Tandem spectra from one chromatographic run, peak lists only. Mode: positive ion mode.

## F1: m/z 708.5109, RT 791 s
[184.0702:999]
[607.3912:786]
[551.3277:756]
[663.4539:563]
[495.2672:562]
[608.3939:354]
[664.4575:297]
[552.3292:181]
[185.0768:142]
[496.2716:126]
[609.3989:86]
[665.4647:75]
[497.2624:64]
[439.2062:43]
[708.5184:36]
[440.1984:33]
[706.5458:30]
[187.0787:26]
[383.3300:24]
[663.5314:24]
[553.3306:24]
[98.9816:24]
[261.0217:24]
[564.5165:23]
[653.4404:21]
[680.2644:21]
[411.3548:20]
[548.8932:20]

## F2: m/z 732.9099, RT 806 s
[184.0712:999]
[732.9064:917]
[339.2855:348]
[591.5684:312]
[120.0767:266]
[589.5513:224]
[110.0672:210]
[137.0744:143]
[175.1124:141]
[185.0749:134]
[340.2910:120]
[588.5381:113]
[338.2776:111]
[724.8179:103]
[187.1068:99]
[240.1343:91]
[514.0254:91]
[712.3659:91]
[630.3373:89]
[392.2948:87]
[699.7466:86]
[707.5208:86]
[592.9097:84]
[450.7404:82]
[337.2679:79]
[129.0991:79]
[562.2826:79]
[494.2617:77]

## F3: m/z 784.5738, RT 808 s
[184.0695:999]
[603.5328:334]
[120.0744:230]
[286.1725:153]
[169.0953:128]
[159.0874:127]
[782.5971:127]
[778.4384:114]
[110.0725:107]
[136.0717:104]
[681.3559:99]
[187.1081:96]
[755.8876:93]
[760.3942:93]
[218.1234:90]
[761.6960:88]
[287.1728:88]
[782.8395:88]
[201.0798:87]
[658.7108:85]
[692.2656:85]
[719.7362:85]
[649.3250:84]
[727.5765:84]
[745.3536:84]
[215.1352:81]
[780.7477:79]
[734.6682:79]

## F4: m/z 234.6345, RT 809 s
[163.1040:999]
[145.0920:557]
[98.0560:525]
[128.0667:514]
[127.0820:406]
[110.0540:390]
[102.0490:252]
[144.0609:232]
[205.1126:153]
[128.0890:142]
[99.0624:139]
[84.0394:104]
[187.0991:92]
[109.0743:89]
[183.0838:89]
[148.0694:86]
[152.0638:86]
[85.0593:85]
[173.0912:82]
[149.0105:81]
[135.1022:80]
[146.9299:80]
[159.0886:79]
[146.0727:79]
[216.9346:79]
[165.0032:78]
[111.9758:75]
[140.9145:74]

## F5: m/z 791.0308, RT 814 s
[605.5497:999]
[184.0702:328]
[606.5502:302]
[603.5367:269]
[604.5316:98]
[136.0686:70]
[726.8152:70]
[662.7635:68]
[758.1463:67]
[734.1882:65]
[113.1252:62]
[102.0691:56]
[668.4678:56]
[774.9177:56]
[786.9435:55]
[691.7056:55]
[603.5816:54]
[649.3098:54]
[607.5614:53]
[772.9315:53]
[714.6208:52]
[787.5939:51]
[296.1485:49]
[593.7577:49]
[671.3388:48]
[448.2299:47]
[451.2224:47]
[354.2628:47]

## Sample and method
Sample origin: Homo sapiens
Instrument: maXis
Study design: Longitudinal sputum samples from six adults with cystic fibrosis were collected over about a year through stable periods, exacerbations and antibiotic treatment. The study examines how the microbiome and metabolome change over time and across disease states.
Extract: ethyl acetate and methanol
Material: sputum
Method: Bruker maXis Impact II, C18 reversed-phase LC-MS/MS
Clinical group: cystic fibrosis
Data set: Longitudinal CF Sputum Samples
